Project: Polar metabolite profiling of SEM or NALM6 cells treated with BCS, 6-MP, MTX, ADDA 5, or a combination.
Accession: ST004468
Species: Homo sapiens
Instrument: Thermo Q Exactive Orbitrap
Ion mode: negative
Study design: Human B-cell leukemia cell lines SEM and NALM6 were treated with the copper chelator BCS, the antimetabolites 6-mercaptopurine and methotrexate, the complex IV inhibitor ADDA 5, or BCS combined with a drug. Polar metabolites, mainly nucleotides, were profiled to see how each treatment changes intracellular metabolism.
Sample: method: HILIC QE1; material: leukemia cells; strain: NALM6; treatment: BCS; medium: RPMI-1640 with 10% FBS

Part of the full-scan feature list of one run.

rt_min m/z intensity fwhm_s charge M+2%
0.30 135.030 3.2e6 57 - -
0.30 106.996 1.7e6 44 - -
0.30 135.945 7.7e5 7 - -
0.30 112.004 4.4e5 46 - -
0.30 84.009 3.4e5 44 - -
0.33 213.982 4.0e6 46 - -
0.33 76.988 2.4e6 12 - -
0.33 115.004 1.5e6 44 - -
0.33 103.004 1.1e6 44 - -
0.33 174.017 9.3e5 41 - -
0.33 168.013 6.3e5 49 - -
0.33 155.993 5.0e5 48 - -
0.33 100.004 3.9e5 46 - -
0.33 150.017 3.5e5 15 - -
0.35 73.017 3.5e6 43 - -
0.35 185.987 4.0e5 46 - -
0.55 169.992 3.3e6 25 1 -
0.58 123.999 1.2e6 46 - -
0.58 96.009 6.3e5 46 - -
0.58 114.020 6.1e5 46 - -
0.63 169.008 4.7e5 49 - -
0.65 98.025 1.2e6 46 - -
0.85 142.999 3.6e5 53 - -
0.92 109.041 4.5e6 30 1 -
0.92 83.025 3.9e6 33 - -
0.92 91.030 1.1e6 33 - -
0.92 124.052 1.1e6 27 - -
0.92 120.057 9.2e5 13 - -
0.92 130.041 8.9e5 13 - -
0.92 99.020 8.3e5 46 - -
0.92 95.025 8.1e5 30 - -
0.92 121.041 8.1e5 36 - -
0.92 110.036 7.9e5 13 - -
0.92 123.057 7.6e5 28 - -
0.92 92.026 7.5e5 30 - -
0.92 113.036 6.9e5 46 - -
0.92 97.041 6.5e5 34 - -
0.92 123.009 6.1e5 88 - -
0.92 111.056 5.5e5 13 - -
0.92 82.030 5.5e5 46 - -
0.92 93.010 5.3e5 33 - -
0.92 116.026 5.0e5 27 - -
0.95 107.036 2.0e6 12 - -
0.95 122.036 1.9e6 13 1 13
0.95 148.052 1.7e6 13 1 -
0.95 134.036 1.7e6 13 1 -
0.95 136.052 1.5e6 13 - -
0.95 132.057 1.4e6 13 1 -
0.95 137.036 1.4e6 46 - -
0.95 111.020 1.3e6 44 - -
0.95 163.063 1.1e6 13 - -
0.95 131.037 1.1e6 12 - -
0.95 125.036 1.0e6 36 - -
0.95 107.025 9.9e5 13 - -
0.95 123.020 9.1e5 43 - -
0.95 86.025 9.1e5 46 - -
0.95 119.025 8.8e5 13 - -
0.95 164.047 8.1e5 13 - -
0.95 145.052 8.1e5 13 - -
0.95 175.063 8.0e5 13 - -
0.95 133.052 7.9e5 13 - -
0.95 150.031 7.6e5 13 - -
0.95 74.025 7.4e5 80 - -
0.95 105.046 7.3e5 13 - -
0.95 152.047 7.2e5 30 - -
0.95 245.972 6.8e5 3 - -
0.95 108.020 6.7e5 13 - -
0.95 146.036 6.4e5 13 - -
0.95 118.041 6.4e5 13 - -
0.95 157.052 6.4e5 13 - -
0.95 138.031 6.3e5 30 - -
0.95 121.052 6.2e5 13 - -
0.95 160.052 6.1e5 13 - -
0.95 171.068 6.1e5 13 - -
0.95 161.047 6.1e5 13 - -
0.95 150.067 6.0e5 13 - -
0.95 162.067 5.7e5 13 - -
0.95 153.031 5.5e5 49 - -
0.95 166.062 5.5e5 13 - -
0.95 149.047 5.3e5 13 - -
0.95 189.078 5.3e5 12 - -
0.95 187.063 5.2e5 13 - -
0.95 133.041 5.2e5 13 - -
0.95 191.058 4.9e5 13 - -
0.95 173.047 4.9e5 13 - -
0.95 135.020 4.9e5 28 - -
0.95 139.051 4.8e5 45 - -
0.95 151.051 4.8e5 46 - -
0.95 159.068 4.7e5 13 - -
0.95 118.005 4.6e5 44 - -
0.95 154.981 4.6e5 49 - -
0.95 205.073 4.5e5 12 - -
0.95 176.047 4.5e5 13 - -
0.95 178.062 4.4e5 13 - -
0.95 149.036 4.4e5 31 - -
0.95 147.068 4.3e5 12 - -
0.95 120.020 4.2e5 36 - -
0.95 162.031 4.0e5 13 - -
0.95 177.078 4.0e5 13 - -
0.95 140.047 3.9e5 34 - -
0.95 193.073 3.8e5 12 - -
0.95 214.074 3.7e5 6 - -
0.95 180.042 3.7e5 13 - -
0.95 155.046 3.7e5 13 - -
0.95 177.042 3.7e5 7 - -
0.95 127.051 3.6e5 31 - -
0.95 138.067 3.6e5 13 - -
0.95 141.031 3.6e5 44 - -
0.95 202.074 3.4e5 12 - -
1.02 145.014 1.0e6 100 1 -
1.02 162.960 4.6e5 11 - -
1.05 257.982 1.2e6 8 1 9
1.05 100.986 8.6e5 15 - -
1.13 146.966 6.2e5 13 - -
1.13 122.968 4.0e5 13 - -
1.21 76.988 1.6e6 21 - -
1.21 115.004 1.1e6 24 - -
1.21 103.004 7.8e5 23 - -
1.24 135.030 2.8e6 44 - -
1.24 73.017 2.3e6 21 - -
1.24 150.031 5.7e5 23 - -
1.24 135.057 4.3e5 24 - -
1.24 151.051 4.2e5 24 - -
1.24 178.062 3.8e5 24 - -
1.35 174.017 6.9e5 21 - -
1.48 109.041 5.2e6 23 - -
1.48 83.025 4.7e6 24 - -
1.48 107.036 2.2e6 21 - -
1.48 122.036 2.1e6 23 - -
1.48 148.052 2.0e6 23 1 -
1.48 132.057 1.8e6 23 - -
1.48 134.036 1.8e6 23 - -
1.48 91.030 1.7e6 23 - -
1.48 85.004 1.6e6 29 - -
1.48 136.052 1.6e6 23 - -
1.48 163.063 1.3e6 21 1 -
1.48 130.041 1.2e6 23 - -
1.48 145.052 1.2e6 21 - -
1.48 111.020 1.1e6 23 - -
1.48 120.057 1.1e6 23 - -
1.48 124.052 1.1e6 23 - -
1.48 107.025 1.1e6 23 - -
1.48 92.026 1.1e6 23 - -
1.48 98.025 1.1e6 24 - -
1.48 121.041 9.8e5 24 - -
1.48 131.037 9.6e5 23 - -
1.48 175.063 9.2e5 21 - -
1.48 125.036 9.2e5 24 - -
1.48 105.046 9.1e5 23 - -
1.48 81.046 8.5e5 59 - -
1.48 123.057 8.4e5 23 - -
1.48 95.025 8.3e5 23 - -
1.48 118.041 8.3e5 23 - -
1.48 150.067 8.2e5 23 - -
1.48 121.052 8.0e5 21 - -
1.48 157.052 7.8e5 23 - -
1.48 162.067 7.6e5 23 - -
1.48 133.052 7.5e5 21 - -
1.48 119.025 7.4e5 23 - -
1.48 110.036 7.4e5 23 - -
1.48 99.020 7.4e5 24 - -
1.48 108.020 7.3e5 23 - -
1.48 152.047 7.1e5 23 - -
1.48 171.068 7.0e5 21 - -
1.48 123.020 6.9e5 24 - -
1.48 159.068 6.8e5 21 - -
1.48 82.030 6.6e5 23 - -
1.48 187.063 6.4e5 23 - -
1.48 164.047 6.3e5 23 - -
1.48 149.047 6.3e5 23 - -
1.48 139.051 6.0e5 23 - -
1.48 161.047 6.0e5 23 - -
1.48 97.041 5.9e5 23 - -
1.48 160.052 5.9e5 23 - -
1.48 146.036 5.8e5 23 - -
1.48 113.036 5.7e5 24 - -
1.48 111.056 5.7e5 23 - -
1.48 138.031 5.6e5 23 - -
1.48 133.041 5.5e5 23 - -
1.48 93.010 5.4e5 23 - -
1.48 189.078 5.3e5 23 - -
1.48 173.047 5.2e5 23 - -
1.48 177.078 5.1e5 21 - -
1.48 116.026 5.1e5 23 - -
1.48 166.062 5.0e5 24 - -
1.48 147.068 4.8e5 21 - -
1.48 138.067 4.7e5 23 - -
1.48 120.020 4.6e5 23 - -
1.48 118.005 4.3e5 29 - -
1.48 140.047 4.2e5 23 - -
1.48 191.058 4.2e5 24 - -
1.48 214.074 4.0e5 21 - -
1.48 202.074 4.0e5 23 - -
1.48 205.073 3.9e5 23 - -
1.48 82.041 3.8e5 23 - -
1.48 144.057 3.7e5 23 - -
1.48 201.078 3.6e5 21 - -
1.48 149.036 3.5e5 24 - -
1.48 176.047 3.4e5 24 - -
1.56 172.958 1.1e6 24 - -
1.56 166.054 8.3e5 21 - -
1.56 154.948 6.1e5 15 - -
1.56 232.925 5.0e5 3 - -
1.56 162.960 4.4e5 15 - -
1.59 146.966 5.3e5 11 - -
1.59 122.968 4.2e5 13 - -
1.59 167.017 4.0e5 23 - -
1.70 624.942 4.3e5 8 2 -
1.72 416.292 3.8e5 8 1 -
1.78 747.520 3.0e6 10 1 -
1.78 810.531 2.5e6 13 1 -
1.78 834.531 2.3e6 13 1 -
1.78 812.546 2.1e6 13 1 17
1.78 836.545 1.8e6 13 1 -
1.78 786.531 1.6e6 13 - -
1.78 819.520 1.5e6 13 1 -
1.78 773.535 9.5e5 8 1 -
1.78 838.561 8.8e5 16 1 -
1.78 865.504 7.8e5 8 1 -
1.78 821.534 7.4e5 6 - -
1.78 332.174 6.6e5 8 2 -
1.78 867.519 6.2e5 8 1 -
1.78 795.519 4.0e5 10 1 -
1.78 833.520 3.9e5 8 - -
1.80 484.306 3.4e6 7 1 -
1.80 473.284 6.6e5 8 - -
1.80 465.305 4.6e5 8 - -
1.80 456.275 4.4e5 10 1 -
1.81 883.536 4.3e6 11 1 -
1.81 654.304 4.3e6 8 1 7
1.81 857.520 1.5e6 13 1 -
1.81 760.515 1.4e6 11 1 -
1.81 861.551 1.2e6 10 - -
1.81 534.303 1.1e6 9 - -
1.81 626.272 6.4e5 8 1 -
1.81 775.551 6.0e5 10 1 -
1.81 98.398 5.2e5 11 - -
1.81 745.504 4.4e5 8 - -
1.81 98.396 4.2e5 6 - -
1.84 265.148 4.7e6 8 - -
1.84 339.200 2.5e6 8 1 -
1.84 312.291 9.7e5 11 - -
1.84 434.309 8.6e5 8 - -
1.84 750.546 8.6e5 24 1 -
1.84 362.993 3.4e5 4 - -
1.85 303.233 1.7e6 10 - -
1.85 249.078 4.3e5 10 - -
1.86 766.541 3.9e6 25 1 22
1.86 485.993 3.7e6 14 1 -
1.86 410.002 2.6e6 10 - -
1.86 722.515 2.2e6 24 1 -
1.86 438.992 2.1e6 9 1 -
1.86 764.525 1.5e6 19 1 -
1.86 393.769 1.2e6 7 2 -
1.86 241.072 1.1e6 9 - -
1.86 334.002 1.0e6 11 - -
1.86 122.991 8.7e5 5 - -
1.86 284.260 7.4e5 16 - -
1.86 746.513 7.3e5 11 - -
1.86 328.286 6.1e5 11 - -
1.86 456.964 6.0e5 4 - -
1.86 269.122 5.0e5 6 - -
1.86 282.281 4.7e5 12 - -
1.86 697.293 4.4e5 6 - -
1.86 261.996 4.1e5 11 - -
1.86 396.002 3.9e5 5 - -
1.88 269.249 1.3e6 11 - -
1.88 305.019 9.6e5 10 - -
1.88 268.983 8.7e5 6 - -
1.88 279.233 8.0e5 7 - -
1.89 281.249 5.1e6 10 1 -
1.89 227.202 4.1e6 9 1 -
1.89 447.135 3.9e6 8 1 -
1.89 482.255 3.0e6 15 - -
1.89 420.034 3.0e6 9 - -
1.89 297.153 2.7e6 9 1 -
1.89 388.061 2.1e6 7 - -
1.89 821.576 2.0e6 25 1 -
1.89 868.573 1.9e6 10 1 -
1.89 846.588 1.8e6 25 1 -
1.89 94.114 1.5e6 9 - -
1.89 870.588 1.4e6 22 - -
1.89 213.186 1.2e6 13 - -
1.89 94.113 1.2e6 9 - -
1.89 878.974 1.1e6 9 - -
1.89 309.985 1.1e6 4 - -
1.89 794.555 1.0e6 14 - -
1.89 790.550 8.4e5 13 - -
1.89 316.011 8.4e5 9 - -
1.89 473.074 8.4e5 12 - -
1.89 226.033 8.1e5 6 - -
1.89 787.534 7.5e5 11 - -
1.89 297.244 7.2e5 8 - -
1.89 275.014 6.4e5 12 - -
1.89 182.028 6.0e5 11 - -
1.89 96.978 6.0e5 27 - -
1.89 266.152 5.3e5 8 - -
1.89 749.189 4.9e5 6 - -
1.89 304.237 4.9e5 6 - -
1.89 170.995 4.9e5 10 - -
1.89 411.998 4.3e5 6 - -
1.89 243.011 4.2e5 8 - -
1.89 689.153 4.0e5 8 - -
1.89 305.249 3.7e5 6 - -
1.89 373.992 3.6e5 8 - -
1.91 394.007 2.4e6 11 1 -
1.91 382.998 1.0e6 10 - -
1.91 311.296 5.2e5 9 - -
1.91 459.973 4.8e5 8 - -
1.91 275.980 4.7e6 9 - -
1.91 391.025 4.6e6 9 1 -
1.91 180.013 4.1e6 13 - -
1.91 279.160 2.6e6 9 1 -
1.91 815.029 2.2e6 9 1 -
1.91 350.013 1.9e6 8 - -
1.91 185.969 1.6e6 22 - -
1.91 337.013 1.5e6 9 - -
1.91 241.217 1.4e6 9 - -
1.91 818.558 1.4e6 21 1 -
1.91 253.218 1.3e6 9 - -
1.91 94.753 1.2e6 11 - -
1.91 269.213 1.2e6 11 - -
1.91 76.970 1.1e6 78 - -
1.91 251.096 1.1e6 8 - -
1.91 289.024 1.0e6 4 - -
1.91 363.978 1.0e6 11 - -
1.91 105.751 9.8e5 11 - -
1.91 168.984 8.8e5 14 - -
1.91 271.228 8.8e5 8 - -
1.91 828.577 8.4e5 11 - -
1.91 135.986 8.0e5 9 - -
1.91 257.990 7.9e5 11 - -
1.91 285.208 7.5e5 8 - -
1.91 832.986 7.4e5 8 - -
1.91 738.510 6.8e5 17 - -
1.91 221.155 6.4e5 6 - -
1.91 283.192 6.0e5 8 - -
1.91 257.212 5.8e5 6 - -
1.91 249.186 5.8e5 6 - -
1.91 313.239 5.7e5 5 - -
1.91 426.987 5.6e5 10 - -
1.91 279.127 5.5e5 8 - -
1.91 303.016 5.5e5 8 - -
1.91 94.226 5.4e5 8 - -
1.91 94.224 5.3e5 8 - -
1.91 341.160 5.1e5 6 - -
1.91 91.728 5.0e5 13 - -
1.91 235.171 5.0e5 6 - -
1.91 229.987 4.8e5 5 - -
1.91 324.092 4.2e5 5 - -
1.91 281.143 3.9e5 5 - -
1.91 394.026 3.9e5 11 - -
1.91 456.940 3.8e5 8 - -
1.91 263.980 3.8e5 6 - -
1.93 276.988 5.0e6 11 1 10
1.93 408.981 4.5e6 10 1 27
1.93 260.993 4.1e6 9 - -
1.93 422.967 3.8e6 11 - -
1.93 506.979 2.0e6 11 1 -
1.93 239.129 1.9e6 10 - -
1.93 277.181 1.6e6 8 - -
1.93 341.061 1.3e6 9 - -
1.93 416.948 1.2e6 8 - -
1.93 370.006 7.5e5 6 - -
1.93 288.016 4.0e5 11 - -
1.93 522.953 3.7e5 9 - -
1.94 820.573 4.0e6 24 - -
1.94 257.982 3.0e6 4 1 -
1.94 224.003 2.8e6 9 - -
1.94 259.985 2.8e6 11 - -
1.94 199.170 2.5e6 13 - -
1.94 550.964 2.5e6 12 - -
1.94 798.251 2.3e6 10 1 -
1.94 212.002 2.3e6 11 - -
1.94 378.987 2.2e6 8 - -
1.94 792.541 1.9e6 24 1 -
1.94 352.982 1.9e6 8 - -
1.94 482.757 1.8e6 5 2 -
1.94 168.966 1.8e6 11 - -
1.94 336.022 1.7e6 11 - -
1.94 503.974 1.4e6 8 - -
1.94 426.999 1.3e6 8 - -
1.94 290.991 1.2e6 11 - -
1.94 179.017 1.2e6 11 - -
1.94 181.992 1.1e6 11 - -
1.94 107.991 1.1e6 9 - -
1.94 151.981 1.0e6 13 - -
1.94 195.139 9.9e5 11 - -
1.94 410.997 8.6e5 25 - -
1.94 439.113 8.4e5 9 - -
1.94 227.017 8.3e5 10 - -
1.94 164.018 8.1e5 6 - -
1.94 251.483 7.9e5 5 - -
1.94 193.160 7.1e5 8 - -
1.94 277.145 6.7e5 8 - -
1.94 299.260 6.3e5 9 - -
1.94 236.484 6.0e5 5 - -
1.94 421.037 5.8e5 11 - -
1.94 481.247 5.1e5 9 2 -
1.94 289.980 4.6e5 8 - -
